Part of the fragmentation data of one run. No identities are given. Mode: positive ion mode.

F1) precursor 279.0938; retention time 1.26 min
279.0934|999
149.0232|256
219.0571|201
166.0862|65
215.9115|59
91.8888|59
186.9693|57
185.9014|50
120.0812|49
184.9396|49
153.0912|48
85.0624|45

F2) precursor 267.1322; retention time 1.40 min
267.1320|999
110.0717|233
207.0993|80
227.1669|55
217.9991|54
195.0930|52
172.9779|52
91.9262|51
110.9026|50
88.0314|50
205.7561|50
180.1618|49
169.0855|48
151.0933|48
58.0426|45
59.9002|43

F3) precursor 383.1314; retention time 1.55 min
383.1312|999
221.0789|157
120.0811|134
220.0707|130
166.0866|90
185.0419|76
252.0729|68
147.1685|62
326.2592|60
262.7325|56
81.1132|56
308.8521|54
181.1801|54
299.1873|53
104.8473|52
64.9827|49
105.8584|49
76.0522|48
60.9203|44

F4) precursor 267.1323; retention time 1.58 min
267.1317|999
70.0659|88
121.1045|72
216.8925|67
216.0693|66
242.8803|64
250.1967|63
139.1821|63
142.1554|61
90.8892|58
124.0924|57
107.9477|56

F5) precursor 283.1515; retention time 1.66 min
283.1517|999
265.1407|86
164.9301|73
91.8867|72
268.9731|62
87.0448|61
204.0135|61
243.2685|61
195.1004|59
254.0853|58
239.7441|58
84.9606|54
113.1045|50

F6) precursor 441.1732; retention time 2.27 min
441.1730|999
70.0659|111
203.0491|101
100.0221|87
91.8869|64
140.0679|59
86.0970|49
279.0674|44
235.0244|40
325.9730|37
297.0786|35
186.1505|34
105.0863|34
80.0373|32
72.0446|31
88.0614|30

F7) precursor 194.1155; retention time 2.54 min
194.1160|999
113.9640|326
149.0963|280
135.0441|276
159.1170|267
135.1169|266
107.0858|263
133.1014|233
131.9510|219
109.0652|210
93.0705|199
85.0654|199
149.9615|197
101.0600|185
177.0910|184
172.9777|183
137.0963|170
151.1118|159
81.0705|155
119.0859|147
121.1016|143
126.9723|139

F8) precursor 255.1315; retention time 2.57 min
195.0993|999
196.1027|109
111.0808|103
83.0222|45
99.0446|34
97.0652|16
141.0911|13
255.1317|11
125.0963|10

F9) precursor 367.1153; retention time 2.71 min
367.1153|999
118.0865|16
309.1670|13
99.0445|11
189.1126|10
99.0809|9
86.0971|8
85.0654|8
123.0806|8
125.0964|8
326.0858|7
351.2139|7
183.1016|7
307.1501|7
134.8451|6
179.9320|6
118.9623|6
295.0223|6
162.9945|6

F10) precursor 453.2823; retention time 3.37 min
453.2822|999
333.0633|106
90.9773|63
109.0650|56
365.2185|55
107.0859|55
154.0500|50
123.0806|50
393.1877|47
80.0325|47
97.9607|45
59.0214|36

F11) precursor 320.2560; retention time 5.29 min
320.2562|999
91.8874|37
80.9485|20
82.9458|16
90.9773|16
193.8727|16
69.0705|15
191.8870|15
235.8157|14
249.2081|14
242.2889|13
57.9170|12
124.8425|12
50.0795|10

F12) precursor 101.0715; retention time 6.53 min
59.0612|999
60.0452|529
101.0714|52
74.0971|43
56.9656|43
61.0404|29
79.0185|26
72.0815|20
58.0659|18
57.0707|14
55.0551|13
61.0485|12
88.0238|11

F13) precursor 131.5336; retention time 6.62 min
88.0048|999
97.0100|541
89.0026|442
115.9644|432
98.0078|269
117.9598|186
113.9640|137
87.0046|128
116.9722|53
72.0815|45
86.0970|43
111.0206|38
100.0143|29
106.0152|26
121.9665|25
88.0763|21
118.9677|20
90.0013|20
62.9298|18
101.0121|18
78.9995|18
98.9620|16

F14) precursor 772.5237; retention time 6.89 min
184.0734|999
86.0970|281
162.9556|110
146.9819|83
185.0769|40
91.8884|38
125.0000|32
57.0707|28
60.0816|25
95.0862|23
719.7344|23
83.0864|20
87.1004|17
353.1669|16
260.7543|16
71.0737|16
69.0706|16
67.0549|16
71.0864|15
136.0870|15
360.0690|15
131.8492|14

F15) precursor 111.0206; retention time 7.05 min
88.0048|999
97.0100|516
89.0025|489
87.0046|342
98.0077|224
70.0658|148
69.0454|122
106.0153|36
96.0098|31
71.0610|29
85.0767|26
78.9994|25
83.0609|23
95.0608|22
98.9620|21
68.0502|19
77.9993|18
57.9356|17
107.0132|17
100.9571|15
55.0424|14
84.0814|14

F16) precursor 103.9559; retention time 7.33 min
64.0189|999
59.0612|511
55.0187|479
62.9298|408
58.0659|133
54.0346|82
81.0215|60
75.1003|59
60.0816|56
72.9335|55
64.9280|52
52.0690|43

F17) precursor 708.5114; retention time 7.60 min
495.2659|999
439.2032|619
57.0707|423
551.3275|402
496.2698|358
383.1405|356
327.0784|204
607.3905|185
440.2077|150
552.3305|134
608.3933|120
384.1446|95
663.4527|91
91.8890|88
91.8863|80
627.4487|57
55.0295|52
572.0054|48
545.2164|45
575.6024|45
139.1264|42
137.9162|40

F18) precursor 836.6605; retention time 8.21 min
184.0734|999
226.9516|345
146.9818|340
86.0971|290
158.9642|237
90.9773|143
264.2681|99
362.9256|81
171.9494|71
709.3396|69
729.2465|67
658.9150|65
191.0035|60
64.0953|57

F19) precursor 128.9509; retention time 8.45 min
87.0046|999
113.9640|795
77.9994|107
96.0098|85
86.0070|67
111.9687|53
112.9671|29
72.9377|11

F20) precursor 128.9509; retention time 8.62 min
87.0046|999
113.9640|762
77.9994|98
96.0098|91
86.0070|63
111.9687|53
112.9671|19
97.0081|19
72.9377|15
84.0451|10

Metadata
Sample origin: Homo sapiens
Instrument: Q Exactive
Study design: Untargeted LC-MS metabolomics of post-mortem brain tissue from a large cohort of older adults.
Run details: material: brain tissue
Title: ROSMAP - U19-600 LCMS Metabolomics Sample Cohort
